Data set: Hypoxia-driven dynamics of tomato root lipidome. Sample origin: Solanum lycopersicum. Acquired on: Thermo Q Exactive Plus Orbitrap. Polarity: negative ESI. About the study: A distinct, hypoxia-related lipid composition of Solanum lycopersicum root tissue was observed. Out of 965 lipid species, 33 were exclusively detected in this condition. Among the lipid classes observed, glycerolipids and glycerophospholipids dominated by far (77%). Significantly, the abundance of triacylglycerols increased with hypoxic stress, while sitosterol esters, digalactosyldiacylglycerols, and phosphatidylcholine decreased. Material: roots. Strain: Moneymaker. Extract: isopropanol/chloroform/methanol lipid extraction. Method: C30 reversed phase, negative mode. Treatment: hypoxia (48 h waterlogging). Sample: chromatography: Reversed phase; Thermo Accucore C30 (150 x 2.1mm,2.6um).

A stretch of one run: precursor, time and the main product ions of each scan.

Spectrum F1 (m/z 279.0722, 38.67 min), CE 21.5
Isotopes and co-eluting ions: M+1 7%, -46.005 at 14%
(51.914,271)
(99.007,367)
(129.018,1000)
(173.008,438)
(249.311,273)

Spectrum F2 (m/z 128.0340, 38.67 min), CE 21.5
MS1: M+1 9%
(70.630,798)
(84.838,118)
(85.165,115)
(97.264,144)
(99.924,223)
(128.034,1000)

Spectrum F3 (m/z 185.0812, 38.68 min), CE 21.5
(70.944,274)
(99.924,65)
(116.927,91)
(140.898,512)
(141.091,397)
(156.894,1000)
(185.081,278)

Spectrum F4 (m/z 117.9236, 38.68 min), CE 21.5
(99.924,386)
(100.924,82)
(101.922,21)
(117.927,1000)

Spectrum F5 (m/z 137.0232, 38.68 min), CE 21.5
(93.033,1000)
(93.044,297)
(137.023,803)

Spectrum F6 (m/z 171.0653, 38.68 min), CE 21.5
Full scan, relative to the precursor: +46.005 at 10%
(71.100,553)
(127.075,1000)
(171.065,359)

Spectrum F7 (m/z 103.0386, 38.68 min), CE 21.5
(50.013,188)
(51.971,185)
(57.033,1000)
(80.047,199)
(90.005,196)
(100.924,768)
(103.039,447)

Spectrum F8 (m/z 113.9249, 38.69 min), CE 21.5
(68.994,126)
(69.998,139)
(97.930,120)
(103.869,13)
(113.925,1000)

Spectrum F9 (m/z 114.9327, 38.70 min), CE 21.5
(68.994,35)
(97.930,87)
(99.924,577)
(114.933,1000)

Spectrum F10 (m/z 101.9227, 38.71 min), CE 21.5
(99.924,1000)
(101.923,680)

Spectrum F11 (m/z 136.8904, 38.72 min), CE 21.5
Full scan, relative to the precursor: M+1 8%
(93.033,107)
(93.044,26)
(104.124,23)
(136.891,1000)

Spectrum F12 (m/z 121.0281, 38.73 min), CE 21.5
(58.998,59)
(61.978,62)
(70.994,117)
(70.998,233)
(121.028,1000)

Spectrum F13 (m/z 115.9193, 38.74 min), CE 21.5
(70.535,12)
(70.539,14)
(99.924,109)
(115.919,1000)

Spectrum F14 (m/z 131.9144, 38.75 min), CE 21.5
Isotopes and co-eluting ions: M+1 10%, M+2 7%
(99.924,151)
(100.932,49)
(115.919,1000)

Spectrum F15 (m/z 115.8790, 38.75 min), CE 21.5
(99.924,1000)

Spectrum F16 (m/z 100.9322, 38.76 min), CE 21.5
(99.924,348)
(100.902,6)
(100.925,411)
(100.932,1000)
(100.966,10)

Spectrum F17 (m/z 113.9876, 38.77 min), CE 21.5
(68.994,1000)
(69.998,861)
(97.930,860)
(113.987,174)

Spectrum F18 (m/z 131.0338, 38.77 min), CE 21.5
(65.983,54)
(87.044,203)
(87.939,64)
(97.079,54)
(98.938,99)
(99.924,461)
(113.925,1000)
(120.011,54)
(131.034,85)

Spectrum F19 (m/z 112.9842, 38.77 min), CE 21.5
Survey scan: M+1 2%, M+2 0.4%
(68.994,1000)
(112.984,106)

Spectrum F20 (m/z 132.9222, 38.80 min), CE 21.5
(69.971,52)
(100.932,74)
(115.919,1000)
(116.919,41)
(132.922,203)

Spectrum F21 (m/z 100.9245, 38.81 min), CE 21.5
(71.044,32)
(71.049,34)
(100.925,1000)

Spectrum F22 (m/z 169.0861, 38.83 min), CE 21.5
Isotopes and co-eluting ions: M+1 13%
(55.847,73)
(62.820,72)
(69.872,1000)
(110.645,80)
(118.701,78)
(125.096,764)
(169.086,241)

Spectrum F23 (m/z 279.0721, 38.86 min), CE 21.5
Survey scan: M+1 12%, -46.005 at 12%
(60.953,305)
(114.866,267)
(129.018,1000)
(169.919,293)
(175.858,287)

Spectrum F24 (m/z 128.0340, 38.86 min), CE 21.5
(56.215,153)
(66.073,135)
(70.485,1000)
(73.775,173)
(75.348,152)
(99.924,187)
(128.034,921)

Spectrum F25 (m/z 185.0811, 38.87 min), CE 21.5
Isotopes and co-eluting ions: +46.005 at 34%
(67.021,76)
(140.898,647)
(141.091,711)
(156.038,81)
(156.894,1000)
(185.081,426)

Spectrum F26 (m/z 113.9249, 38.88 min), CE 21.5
(61.067,15)
(68.994,152)
(69.998,115)
(97.930,125)
(113.925,1000)

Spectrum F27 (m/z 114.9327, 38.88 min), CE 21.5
(68.994,48)
(97.930,88)
(99.924,615)
(114.933,1000)

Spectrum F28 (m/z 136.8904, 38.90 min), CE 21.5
(93.033,71)
(93.044,45)
(106.862,25)
(107.880,22)
(136.890,1000)

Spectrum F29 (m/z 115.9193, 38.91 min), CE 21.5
(99.924,110)
(115.919,1000)

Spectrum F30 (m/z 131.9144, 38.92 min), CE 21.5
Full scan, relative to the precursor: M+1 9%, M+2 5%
(99.924,129)
(100.932,60)
(115.919,1000)
